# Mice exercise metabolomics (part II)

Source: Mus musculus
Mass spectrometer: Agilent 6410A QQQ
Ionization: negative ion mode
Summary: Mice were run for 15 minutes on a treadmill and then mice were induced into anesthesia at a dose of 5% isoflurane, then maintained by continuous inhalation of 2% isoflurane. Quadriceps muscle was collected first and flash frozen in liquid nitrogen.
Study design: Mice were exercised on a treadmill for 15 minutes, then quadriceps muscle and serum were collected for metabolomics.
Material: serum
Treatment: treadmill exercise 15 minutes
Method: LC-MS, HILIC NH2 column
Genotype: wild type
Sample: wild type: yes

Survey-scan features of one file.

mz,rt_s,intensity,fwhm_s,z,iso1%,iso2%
312.913,1575,4.6e3,17,-,-,-
232.927,1576,1.9e4,5,-,-,-
207.079,1580,6.8e3,9,-,-,-
312.913,1587,5.0e3,28,-,-,-
210.940,1590,6.3e3,15,-,-,-
258.927,1595,8.2e3,48,-,-,-
136.943,1597,4.1e3,38,-,-,-
172.964,1602,2.5e4,41,-,-,-
154.954,1603,1.5e4,45,-,-,-
258.929,1606,6.6e3,18,-,-,-
232.932,1607,2.0e4,18,-,-,-
207.074,1608,7.7e3,28,-,-,-
286.918,1617,1.3e4,63,1,17,46
210.939,1617,8.1e3,20,-,-,-
247.049,1618,6.3e3,45,1,19,-
175.051,1620,1.6e4,18,-,-,-
172.965,1625,1.9e4,17,-,-,-
154.954,1625,1.1e4,20,-,-,-
232.932,1630,2.0e4,12,-,-,-
288.916,1630,5.7e3,40,-,-,-
210.939,1631,8.1e3,34,-,-,-
208.942,1635,1.8e4,22,-,-,-
175.050,1639,1.7e4,20,-,-,-
247.049,1639,7.6e3,15,-,-,-
232.931,1646,1.8e4,21,-,-,-
172.964,1646,1.3e4,21,-,-,-
247.045,1646,7.2e3,6,-,-,-
286.918,1647,1.1e4,21,-,-,-
208.941,1655,1.7e4,16,1,12,-
207.075,1657,9.7e3,21,-,-,-
232.929,1662,1.7e4,95,-,-,-
208.939,1664,1.6e4,182,-,-,-
172.962,1664,1.1e4,36,-,-,-
288.913,1665,5.1e3,19,-,-,-
210.936,1669,6.8e3,26,-,-,-
286.916,1670,1.0e4,88,-,-,-
154.952,1687,5.3e3,131,1,12,-
210.937,1688,6.5e3,60,-,-,-
288.913,1691,4.3e3,17,-,-,-
247.046,1693,8.7e3,54,-,-,-
175.050,1695,1.7e4,10,-,-,-
247.048,1695,8.3e3,10,-,-,-
175.048,1709,1.9e4,85,1,15,-
207.074,1722,1.2e4,80,-,-,-
248.977,1732,4.4e3,60,-,-,-
247.046,1735,8.9e3,34,-,-,-
172.961,1745,8.0e3,51,-,-,-
286.914,1752,7.3e3,12,1,16,-
286.916,1753,7.4e3,51,-,-,-
232.931,1756,1.2e4,13,-,-,-
175.047,1760,1.9e4,60,-,-,-
232.928,1760,1.3e4,36,1,13,-
255.239,1761,5.4e3,9,-,-,-
249.043,1762,4.2e3,41,-,-,-
247.045,1763,9.8e3,37,-,-,-
208.936,1773,1.2e4,8,-,-,-
207.071,1779,1.3e4,8,1,14,-
119.035,1779,4.6e3,81,-,-,-
978.979,1780,8.7e3,5,-,-,-
249.038,1789,4.3e3,10,-,-,-
247.044,1792,9.4e3,22,-,-,-
207.074,1796,1.3e4,60,-,-,-
286.919,1803,6.3e3,4,-,-,-
248.979,1806,4.9e3,8,-,-,-
175.050,1807,1.8e4,8,-,-,-
232.929,1816,1.1e4,47,-,-,-
175.046,1819,1.9e4,30,-,-,-
172.962,1819,7.3e3,41,-,-,-
286.915,1826,6.9e3,37,-,-,-
248.976,1827,5.4e3,31,-,-,-
207.072,1834,1.3e4,29,1,15,-
207.075,1835,1.1e4,9,1,17,-
247.046,1839,1.1e4,61,-,-,-
980.017,1842,4.6e4,397,1,24,-
955.973,1842,2.5e4,176,-,-,-
172.966,1846,6.5e3,11,-,-,-
248.982,1846,5.8e3,9,-,-,-
208.944,1848,1.1e4,11,-,-,-
247.050,1848,1.0e4,11,-,-,-
232.934,1850,9.2e3,9,-,-,-
255.240,1854,5.8e3,27,-,-,-
286.914,1858,6.6e3,225,1,17,49
248.976,1859,5.7e3,32,-,-,-
210.937,1860,4.8e3,10,-,-,-
172.960,1866,6.6e3,198,-,-,-
207.072,1878,1.3e4,226,-,-,-
248.976,1893,6.0e3,27,-,-,-
210.934,1895,4.7e3,107,-,-,-
248.975,1967,6.4e3,66,-,-,-
249.039,1967,5.4e3,24,-,-,-
210.934,1986,4.4e3,77,-,-,-
248.976,1997,6.4e3,8,-,-,-
249.039,2025,5.3e3,43,-,-,-
248.977,2047,6.3e3,8,-,-,-
255.235,2052,7.1e3,205,-,-,-
286.917,2057,4.7e3,11,-,-,-
978.979,2058,1.2e4,4,-,-,-
249.039,2067,6.0e3,52,-,-,-
210.934,2070,4.4e3,23,-,-,-
